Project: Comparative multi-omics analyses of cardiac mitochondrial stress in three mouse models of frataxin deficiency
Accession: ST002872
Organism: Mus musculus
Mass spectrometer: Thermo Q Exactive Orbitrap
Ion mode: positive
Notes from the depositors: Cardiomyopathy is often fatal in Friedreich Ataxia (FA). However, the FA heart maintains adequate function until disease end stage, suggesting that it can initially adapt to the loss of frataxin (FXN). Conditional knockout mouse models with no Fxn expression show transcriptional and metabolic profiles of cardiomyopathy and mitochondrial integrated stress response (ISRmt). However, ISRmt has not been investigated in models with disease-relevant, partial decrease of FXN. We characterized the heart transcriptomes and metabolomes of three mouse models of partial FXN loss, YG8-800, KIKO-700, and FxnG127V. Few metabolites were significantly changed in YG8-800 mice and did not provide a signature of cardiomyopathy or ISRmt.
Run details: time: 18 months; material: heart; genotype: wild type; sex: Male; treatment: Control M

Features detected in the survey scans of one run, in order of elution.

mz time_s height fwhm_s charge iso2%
126.055 642 2.1e5 21 - -
140.002 642 1.5e5 112 - -
180.045 642 1.5e5 10 - -
183.086 642 1.4e5 11 - -
182.032 642 1.4e5 39 - -
358.197 642 1.3e5 17 - -
195.031 642 1.3e5 23 - -
544.103 642 1.0e5 6 - -
208.075 642 9.7e4 17 - -
794.131 642 8.9e4 8 - -
95.024 642 8.9e4 24 - -
279.093 642 8.7e4 25 - -
382.172 642 8.5e4 16 - -
470.154 642 8.4e4 10 - -
419.088 642 6.5e4 8 - -
149.023 642 4.7e4 5 - -
154.134 643 3.9e5 12 - -
223.058 643 1.1e5 25 - -
187.108 643 6.9e4 7 - -
163.050 643 6.4e4 50 - -
420.332 643 5.6e4 7 - -
914.146 645 4.3e5 8 1 -
201.054 645 1.5e5 8 - -
508.105 645 1.4e5 5 - -
143.082 645 8.9e4 52 - -
345.139 645 8.4e4 8 - -
269.107 645 6.3e4 15 - -
333.177 645 6.3e4 8 - -
166.055 645 5.7e4 8 - -
333.086 645 5.7e4 15 - -
158.118 645 5.5e4 21 - -
72.081 645 5.5e4 14 - -
291.119 646 3.1e5 16 - -
104.107 646 2.1e5 61 - -
273.108 646 1.5e5 16 - -
291.155 646 1.5e5 8 - -
258.075 646 1.4e5 10 - -
132.073 646 1.1e5 16 - -
354.285 646 8.3e4 25 - -
225.054 646 8.0e4 10 - -
304.150 646 6.7e4 11 - -
138.091 646 6.1e4 6 - -
387.198 646 5.9e4 12 - -
203.114 646 5.9e4 8 - -
225.196 646 5.7e4 12 - -
239.128 646 4.5e4 7 - -
180.066 646 4.2e4 6 - -
170.096 646 3.8e4 11 - -
73.788 647 3.6e5 7 - -
358.164 647 1.9e5 8 - -
132.082 647 1.4e5 18 - -
675.102 647 1.1e5 12 2 -
97.076 647 9.6e4 11 - -
684.202 647 7.0e4 17 - -
245.107 647 6.2e4 13 - -
170.039 647 6.2e4 10 - -
362.165 647 5.8e4 11 - -
185.021 647 5.3e4 10 - -
106.086 647 5.2e4 32 - -
304.096 648 3.5e5 10 - -
229.155 648 1.8e5 52 - -
247.129 648 1.8e5 10 - -
132.072 648 1.2e5 19 - -
132.081 648 9.4e4 21 - -
187.071 648 7.3e4 12 - -
227.103 648 6.5e4 18 - -
260.080 648 6.3e4 10 - -
205.127 648 4.4e4 7 - -
288.119 649 3.2e5 13 - -
170.058 649 2.3e5 15 - -
333.564 649 2.1e5 8 - -
298.087 649 1.6e5 5 - -
130.061 649 1.3e5 13 - -
228.098 649 1.1e5 15 - -
524.058 649 1.0e5 11 - -
368.156 649 9.6e4 15 - -
154.050 649 9.6e4 111 - -
166.052 649 9.2e4 72 - -
245.113 649 7.4e4 12 - -
166.027 649 5.8e4 8 - -
140.070 649 3.7e4 8 - -
116.034 651 4.2e5 12 - -
233.113 651 3.7e5 10 - -
73.901 651 2.5e5 11 - -
811.113 651 1.7e5 12 - -
157.061 651 1.3e5 13 - -
371.550 651 1.3e5 8 - -
114.063 651 1.1e5 18 - -
724.083 651 9.7e4 6 - -
162.076 651 9.0e4 16 - -
745.597 651 8.6e4 6 - -
101.035 651 7.3e4 12 - -
124.052 651 6.9e4 5 - -
173.092 651 6.5e4 15 - -
147.091 651 6.2e4 19 - -
759.222 651 5.5e4 18 - -
322.107 651 5.2e4 7 - -
219.098 651 5.2e4 12 - -
132.066 652 2.6e5 414 - -
200.068 652 2.5e5 11 - -
428.037 652 1.3e5 11 - -
367.121 652 1.2e5 13 - -
134.058 652 8.3e4 11 - -
737.612 652 7.9e4 10 - -
241.155 652 7.8e4 18 - -
118.057 652 7.7e4 8 - -
272.080 652 5.9e4 7 - -
241.227 652 5.3e4 29 - -
316.150 652 5.2e4 8 - -
147.072 653 4.2e5 9 - -
230.096 653 3.8e5 13 - -
190.107 653 2.9e5 22 - -
349.117 653 2.7e5 19 1 -
231.098 653 2.2e5 18 - -
204.134 653 2.0e5 12 - -
119.058 653 1.2e5 12 - -
164.082 653 1.2e5 19 - -
200.023 653 1.2e5 46 - -
320.091 653 9.9e4 11 - -
683.090 653 9.7e4 11 - -
276.066 653 9.3e4 10 - -
284.080 653 9.3e4 13 - -
222.097 653 9.1e4 11 - -
168.077 653 9.0e4 27 - -
155.043 653 7.6e4 12 - -
252.144 653 7.2e4 30 - -
409.154 653 7.2e4 8 - -
294.130 653 6.8e4 11 - -
259.113 653 6.4e4 17 - -
233.059 653 6.2e4 5 - -
141.102 653 5.9e4 18 - -
181.097 653 4.4e4 15 - -
198.089 654 4.2e5 13 - -
148.061 654 2.6e5 11 - -
239.139 654 2.0e5 16 - -
359.192 654 1.7e5 12 - -
163.071 654 1.6e5 11 - -
401.214 654 1.0e5 9 - -
186.106 654 1.0e5 11 - -
213.094 654 1.0e5 13 - -
160.097 654 8.7e4 21 - -
247.094 654 8.6e4 13 - -
157.074 654 8.4e4 11 - -
165.113 654 8.3e4 17 - -
238.074 654 5.7e4 7 - -
175.119 654 5.3e4 9 - -
246.080 654 5.2e4 11 - -
685.203 654 4.2e4 13 - -
140.011 654 4.2e4 7 - -
323.145 656 2.4e5 11 - -
198.053 656 2.2e5 12 1 -
879.173 656 1.7e5 10 1 -
170.092 656 1.6e5 29 - -
329.147 656 1.2e5 16 - -
338.156 656 1.1e5 11 - -
76.041 656 1.0e5 12 - -
469.071 656 9.9e4 18 - -
246.156 656 9.0e4 13 - -
302.135 656 8.0e4 13 - -
175.108 656 6.8e4 21 - -
234.077 656 6.2e4 11 - -
172.072 656 5.0e4 11 - -
709.074 656 4.4e4 6 - -
329.193 656 4.2e4 10 - -
435.161 656 4.0e4 10 - -
269.115 657 4.0e5 11 - -
537.223 657 3.7e5 12 1 -
272.172 657 2.3e5 12 - -
365.105 657 1.7e5 10 - -
215.223 657 1.4e5 24 - -
150.076 657 1.3e5 11 - -
267.127 657 1.2e5 17 - -
359.156 657 1.1e5 12 - -
431.119 657 1.0e5 7 - -
315.239 657 1.0e5 16 - -
346.161 657 9.5e4 11 - -
345.127 657 9.0e4 11 - -
311.124 657 8.9e4 8 - -
711.070 657 8.7e4 12 - -
713.067 657 8.2e4 13 - -
237.054 657 7.9e4 9 - -
333.169 657 7.5e4 13 - -
427.151 657 7.4e4 6 - -
373.172 657 7.3e4 11 - -
164.128 657 7.1e4 33 - -
186.087 657 6.7e4 17 - -
128.082 657 5.5e4 12 - -
364.117 657 5.2e4 13 - -
112.087 657 4.9e4 22 - -
113.035 657 4.6e4 10 - -
234.097 657 4.3e4 10 - -
113.107 658 3.6e5 234 - -
238.045 658 3.4e5 9 - -
250.093 658 2.0e5 11 - -
176.092 658 1.8e5 11 - -
298.097 658 1.6e5 12 - -
126.066 658 1.4e5 416 - -
362.102 658 1.0e5 10 - -
70.065 658 8.9e4 8 - -
715.063 658 7.8e4 10 - -
